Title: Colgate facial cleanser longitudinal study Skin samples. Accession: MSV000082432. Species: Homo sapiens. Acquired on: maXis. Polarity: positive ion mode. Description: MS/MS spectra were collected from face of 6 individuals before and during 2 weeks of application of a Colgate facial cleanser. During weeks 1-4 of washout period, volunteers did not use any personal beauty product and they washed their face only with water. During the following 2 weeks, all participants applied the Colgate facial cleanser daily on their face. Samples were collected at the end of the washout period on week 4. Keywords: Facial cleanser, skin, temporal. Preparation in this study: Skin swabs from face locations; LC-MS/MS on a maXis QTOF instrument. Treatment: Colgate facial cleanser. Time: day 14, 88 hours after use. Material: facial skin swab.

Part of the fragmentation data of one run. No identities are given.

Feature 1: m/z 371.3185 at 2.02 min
89.0591 14
114.1342 10
129.0542 29
133.0840 10
147.0661 100
177.1107 36
179.1735 17
183.0624 12
211.1354 10
213.0105 17
219.1377 15
238.9274 10
241.1799 8
288.1042 11
313.1569 7
336.0394 5
349.1787 12
350.1755 8
353.1718 10
369.1054 11
369.2250 9

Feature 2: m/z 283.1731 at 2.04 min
97.1002 20
109.0985 17
133.0828 21
139.1105 39
163.0732 7
177.1064 3
177.1645 11
180.1478 11
182.9690 18
195.1230 22
213.8997 14
218.1228 15
242.9317 14
248.2520 10
263.1082 9
265.2135 17
283.1704 100

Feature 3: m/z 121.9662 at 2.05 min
121.9656 100
122.0207 12
122.0644 19
122.0784 13

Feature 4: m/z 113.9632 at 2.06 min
103.9463 20
108.9588 33
113.9626 100

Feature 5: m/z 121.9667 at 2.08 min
121.9682 100
122.0183 11

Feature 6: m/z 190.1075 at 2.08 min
105.9628 8
112.1175 10
130.0806 14
143.9969 9
144.0959 17
144.9846 9
145.1001 3
149.9519 20
150.9572 20
161.0501 14
162.0096 9
166.9680 13
166.9832 11
167.9627 100
168.8786 3
172.1326 4
173.1360 8
190.1095 64

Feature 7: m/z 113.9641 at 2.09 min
112.5632 14
113.2324 18
113.9633 100
114.0160 43

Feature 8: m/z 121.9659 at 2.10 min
103.9554 10
121.9634 100

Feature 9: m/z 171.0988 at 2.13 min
148.0235 14
152.9514 14
153.9507 17
171.1025 100

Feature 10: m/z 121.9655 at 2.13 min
93.0715 12
99.5317 15
121.9666 100

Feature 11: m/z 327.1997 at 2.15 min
89.0603 29
110.0758 29
133.0836 22
134.0910 34
139.0517 29
177.1070 41
223.1649 16
236.1779 25
236.8519 21
253.1516 16
257.1399 6
259.9229 20
277.0533 15
280.1624 100
281.1636 77
285.2905 25
290.1656 13
291.1916 15
303.0354 18
308.1645 16
311.1122 24
311.1468 28
311.2227 22
315.1288 18
327.1976 92

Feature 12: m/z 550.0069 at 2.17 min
95.0117 68
115.9568 100
185.1623 37
201.9977 36
215.9567 37
216.9498 60
221.0230 56
226.9961 38
227.9142 45
229.9172 85
232.9092 43
236.9557 46
250.9151 56
251.0899 51
263.1104 37
303.0910 50
319.9315 59
320.9230 41
321.0436 63
321.9214 54
322.8372 49
337.1084 45
341.9225 34
359.1067 37
360.0967 55
367.0067 49
367.1657 41
368.0341 52
372.1776 41
398.1132 35
403.1449 46
453.9438 45
457.1751 39
508.9572 38
511.9608 64
527.4906 49

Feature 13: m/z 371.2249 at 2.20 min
90.0638 13
129.0543 38
133.0843 19
147.0656 30
148.0694 13
149.8959 4
150.0622 18
153.0523 9
177.1105 7
179.2178 3
207.0416 11
213.0224 10
239.1452 12
241.1745 12
242.0530 14
259.1889 18
265.1691 8
266.1711 8
272.6972 11
277.0565 8
291.1054 10
291.1284 8
308.9423 8
331.1717 13
353.2220 9
355.1575 11
369.1162 26
371.2223 100

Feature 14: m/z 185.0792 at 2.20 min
98.9673 26
117.9794 19
145.9328 22
149.1318 27
154.0646 27
160.9730 19
161.9267 11
170.0584 24
185.0766 100

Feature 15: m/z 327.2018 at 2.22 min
120.0793 12
133.0839 33
160.0894 14
161.1087 4
166.0016 11
177.1089 6
211.1186 13
221.1051 17
221.1471 32
226.8861 12
231.0798 10
237.0755 14
237.9786 7
239.1545 7
262.0544 20
267.1126 9
268.1648 15
284.1755 10
285.2794 10
287.0439 21
293.2098 9
303.2875 8
303.8600 10
308.2354 11
312.2143 14
327.2050 100

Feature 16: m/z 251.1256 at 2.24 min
109.0226 10
133.9655 4
151.9742 13
168.9636 11
208.9268 8
208.9815 15
209.9469 21
227.9863 8
245.9655 10
251.1225 100

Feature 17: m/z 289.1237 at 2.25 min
89.0589 8
143.1284 12
172.9890 7
179.0660 10
184.0762 8
185.0807 13
191.1386 9
198.9610 5
202.9872 11
205.9726 6
206.9763 3
208.9879 11
226.0739 7
238.9615 7
242.9208 5
248.9678 8
253.2131 6
265.0340 6
266.9875 14
271.9915 8
279.1320 6
287.1479 13
289.1235 100

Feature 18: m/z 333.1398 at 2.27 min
105.0385 19
130.0478 14
133.0942 20
137.0581 26
143.0684 14
149.0610 100
151.0753 15
167.0704 43
185.0935 3
188.0718 18
205.0884 15
206.1072 13
207.0661 18
228.1673 14
228.8773 16
231.0605 17
234.9753 13
249.1442 11
250.9704 12
254.0997 13
268.0080 15
279.2244 14
283.0390 16
285.1422 13
292.9994 19
302.0270 16
311.0934 18

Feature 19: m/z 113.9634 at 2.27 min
97.0295 100
107.0066 22

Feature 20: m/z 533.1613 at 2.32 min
163.1101 27
187.0611 32
224.9560 19
232.9920 22
233.0739 40
247.9379 35
264.9844 17
265.0747 27
279.1897 27
313.0417 56
319.9292 31
340.0453 19
340.3887 13
350.1314 20
355.0471 33
356.0669 18
357.0574 60
379.0790 37
399.0822 100
400.0840 20
401.0966 31
419.1924 23
421.0890 32
426.1044 30
443.1136 21
444.1125 18
445.1008 72
487.1348 17
489.1596 20
490.1424 31
491.0012 17
491.2242 25
492.1731 16
515.1081 18
531.1172 16
531.1608 73

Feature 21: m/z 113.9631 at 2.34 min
90.9464 16
103.9501 20
113.9621 100

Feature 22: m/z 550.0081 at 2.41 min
115.9598 46
153.9864 54
166.9389 59
179.9543 70
246.9099 57
247.9266 59
248.9982 61
249.1216 88
250.9091 68
258.9731 50
277.9091 61
289.9474 43
304.9278 64
311.1913 84
313.0638 54
320.9254 41
329.0415 53
330.1013 55
335.2109 40
337.1211 54
342.9228 50
350.1832 52
370.8737 53
379.1913 58
391.9474 41
398.0327 45
402.0714 53
422.2403 48
431.9430 40
451.2441 72
451.9543 58
470.1923 52
486.1207 48
525.1099 53
527.0024 100
527.4948 40

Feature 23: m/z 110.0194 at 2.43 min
99.0115 100
110.0217 96

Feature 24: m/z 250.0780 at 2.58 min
98.9750 39
107.0514 52
111.0462 43
114.0601 42
117.0867 59
131.9710 16
133.9676 31
151.9788 42
191.1020 100
191.9388 40
201.0166 63
205.0129 35
227.1032 60
231.1220 38
241.0651 42

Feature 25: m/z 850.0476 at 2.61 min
153.9912 5
154.9927 3
175.9831 8
227.9281 6
228.9116 4
231.9005 4
236.9597 4
238.9624 3
245.9371 4
248.9112 4
260.0590 3
271.0985 4
299.9284 5
315.1219 3
319.9445 5
325.1053 4
332.0403 3
339.9313 4
348.9748 3
358.9282 3
375.1028 6
389.9567 3
441.1503 4
523.9567 4
543.9618 5
562.0123 4
563.9712 6
636.9790 3
655.9721 3
675.9689 17
677.5416 4
808.0016 100
809.0012 32
810.0013 4
846.3470 3
850.0507 46

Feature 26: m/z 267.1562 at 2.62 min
145.0698 4
149.0529 5
153.0230 7
153.0645 6
159.0795 4
160.0529 6
161.0964 4
163.0695 5
167.0602 3
187.0698 7
189.0933 4
199.0762 5
204.9060 3
224.9760 6
226.1042 4
226.8963 4
227.1890 7
229.2189 3
231.0830 5
239.1226 4
245.9715 3
249.1088 68
249.8847 2
250.0237 2
250.1117 10
250.1824 6
252.8607 2
265.0971 5
267.1561 100

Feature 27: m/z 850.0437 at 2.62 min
156.0746 4
174.0066 6
190.9554 4
208.9200 4
232.9260 5
245.9368 7
248.9089 6
254.9623 4
261.0461 5
307.1662 5
309.9546 5
339.9409 6
340.9204 4
349.9479 4
368.9880 4
389.9249 5
411.9335 4
448.0750 5
451.9535 4
471.9552 6
479.1843 6
523.6491 6
543.9393 5
543.9691 5
563.9638 5
583.9696 8
627.9886 6
655.9826 13
656.9695 5
675.9930 16
696.9666 7
808.0005 100
809.0029 21
810.0150 5
816.1752 5
850.0461 77

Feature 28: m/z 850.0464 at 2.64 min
159.0717 4
213.0824 3
225.9231 3
245.0787 3
248.9151 3
256.9656 5
268.1296 3
290.8994 2
320.9245 5
328.0817 3
328.9721 3
359.9543 3
439.9782 3
453.9529 3
460.9802 3
463.0100 4
493.9483 3
495.1552 3
503.9438 3
507.1005 3
523.9357 3
543.9451 3
563.9644 5
583.9810 4
605.2170 3
675.9732 8
676.9807 7
695.9988 3
747.7968 3
791.2894 3
798.0485 3
807.9994 100
809.0113 17
810.0023 3
810.1484 3
850.0458 28

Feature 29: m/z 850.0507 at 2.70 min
209.0938 4
227.9192 3
228.9142 4
235.9771 3
236.9564 3
248.9168 5
277.0144 3
319.9276 4
320.9353 3
329.9753 3
334.8687 3
338.9252 3
340.9279 6
349.9790 3
353.1068 3
393.1333 4
410.9962 3
449.1035 3
451.9657 6
452.9277 4
452.9688 4
471.9546 6
543.9644 7
563.9769 7
564.9667 4
583.9756 4
605.2204 4
655.9766 7
656.9765 4
675.9796 12
676.9886 3
807.8877 4
808.0060 100
809.0035 15
810.0001 4
850.0564 32

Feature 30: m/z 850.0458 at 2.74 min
175.9866 3
177.9890 2
181.0533 4
227.9214 3
236.9643 4
245.9372 3
249.9013 3
295.1426 3
299.9203 3
318.9338 4
328.9651 3
359.9420 9
361.1075 3
368.9767 4
388.9879 3
431.9399 5
431.9671 4
452.9249 5
471.9439 3
506.0098 3
523.9474 4
563.9812 7
577.0934 3
579.0670 3
589.1506 3
655.9803 6
668.2108 3
675.9700 8
676.9730 4
695.9869 3
696.0248 3
743.1201 3
808.0024 100
809.0023 19
810.0069 6
850.0576 50

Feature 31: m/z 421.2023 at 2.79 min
106.0481 25
167.0709 22
194.1600 20
203.0616 14
204.0773 16
211.0443 16
217.0864 15
221.0737 27
227.0889 26
233.1139 15
249.1094 35
313.1742 17
323.1345 14
326.7871 20
329.1321 18
331.2083 25
333.9717 22
337.0975 16
337.9895 21
344.1219 30
356.1770 24
364.3539 5
375.2201 5
376.2141 20
378.0970 24
391.2291 12
396.2329 17
404.4087 15
405.1424 17
418.2581 22
419.1358 22
421.2044 100

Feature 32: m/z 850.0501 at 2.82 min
164.9693 5
167.0797 5
214.9499 3
226.9951 4
232.9201 4
236.9536 4
245.9384 4
247.9388 5
271.0411 4
288.0027 6
299.9308 3
317.9443 3
359.0173 3
365.1801 5
389.1325 5
405.4854 4
411.9325 4
441.9743 4
460.9978 4
503.9512 3
511.0545 4
543.9601 8
558.2529 3
562.1210 6
563.9717 5
591.9946 3
655.9708 11
663.1070 5
675.9821 15
677.9821 5
695.9790 4
701.3405 4
807.9978 100
809.0060 22
809.9990 4
850.0504 63

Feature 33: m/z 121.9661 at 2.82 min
103.9570 12
121.9653 100

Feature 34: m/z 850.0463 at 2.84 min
175.9849 6
221.9529 5
226.9532 6
228.9135 7
236.9636 7
237.9667 6
245.9323 7
247.9324 9
248.9169 16
249.1147 5
250.9245 6
268.9276 9
275.9679 6
283.0763 5
299.9311 8
319.9334 12
327.9784 5
329.9694 5
335.9885 7
342.9429 6
347.9993 5
411.9392 5
451.9617 9
461.9742 6
544.9764 7
563.9753 17
564.9683 5
583.9664 5
635.9653 11
655.9830 9
675.9798 29
677.9983 9
807.9993 100
809.0073 30
810.0353 7
850.0446 69

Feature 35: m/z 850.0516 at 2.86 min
127.0774 3
173.9918 5
181.0502 6
199.1069 3
227.9206 3
249.1111 4
257.9460 3
299.9297 4
307.1445 3
319.9362 6
320.9102 6
330.9638 3
341.9387 3
353.1584 3
375.0063 4
416.9461 3
421.0081 3
451.9473 3
462.0016 3
477.0565 3
482.9893 3
519.0825 3
535.1254 5
543.9578 6
635.9861 3
637.2910 4
640.0419 3
655.9653 3
675.9839 11
676.9770 8
797.1949 3
808.0035 100
808.2738 3
808.9877 6
809.0167 7
850.0488 61

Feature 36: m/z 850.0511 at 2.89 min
153.0342 3
167.1053 4
181.0527 3
203.1088 4
204.0779 4
204.1128 4
228.9240 4
232.9212 3
245.9612 4
248.9119 5
249.1192 8
249.9365 3
251.0014 4
255.9972 4
297.1327 3
299.9224 4
304.9352 4
337.9487 4
345.0960 3
359.9499 4
369.2100 3
388.9845 4
426.2808 5
451.9772 3
467.1734 4
470.9654 3
523.9712 4
549.0661 4
559.1547 4
656.9995 4
675.9902 14
687.4167 7
694.0071 5
808.0060 100
809.0104 20
850.0461 38

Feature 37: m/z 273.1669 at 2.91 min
95.0872 17
153.1279 20
155.0839 22
163.9445 6
172.0798 13
195.0986 10
223.0257 16
226.0749 5
227.0387 10
245.0516 21
249.9910 15
273.1651 100

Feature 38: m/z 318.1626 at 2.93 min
134.0854 20
149.0625 39
177.1080 70
181.0521 49
181.1155 29
190.0972 42
192.9550 45
218.9943 27
221.1385 29
247.1313 56
253.1206 24
268.1528 55
271.0237 22
272.1430 14
284.0532 32
289.0299 42
298.1451 27
299.0797 42
299.1415 63
308.1606 74
310.0117 33
318.1643 100

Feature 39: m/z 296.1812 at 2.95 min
89.0612 65
133.0894 100
133.9118 6
134.0865 16
151.0724 21
155.0927 15
163.1416 17
171.1215 20
177.1155 87
181.0579 16
195.0964 23
195.1206 10
211.0789 34
213.1806 18
221.1336 32
223.1411 18
225.8768 14
235.1423 22
239.1442 16
243.1560 17
248.9900 17
250.0465 23
255.0923 25
255.1998 7
257.2219 16
258.1848 6
263.1465 10
265.1756 15
267.1171 17
277.1339 14
277.1858 20
280.1648 22

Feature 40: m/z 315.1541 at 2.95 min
87.0462 6
97.9708 19
105.0378 17
108.0889 24
119.0670 26
133.0948 19
137.0576 18
144.0777 24
149.0640 100
177.1005 19
185.0869 16
188.0936 6
189.0435 14
196.1450 16
211.1304 16
233.1535 17
233.9806 6
237.0845 15
243.0316 15
267.0711 9
268.0591 19
271.0551 15
271.1407 14
277.1010 12
277.1255 15
279.0991 12
288.0514 10
294.8961 14
295.0155 14
299.1479 12
299.1829 9
313.1486 19
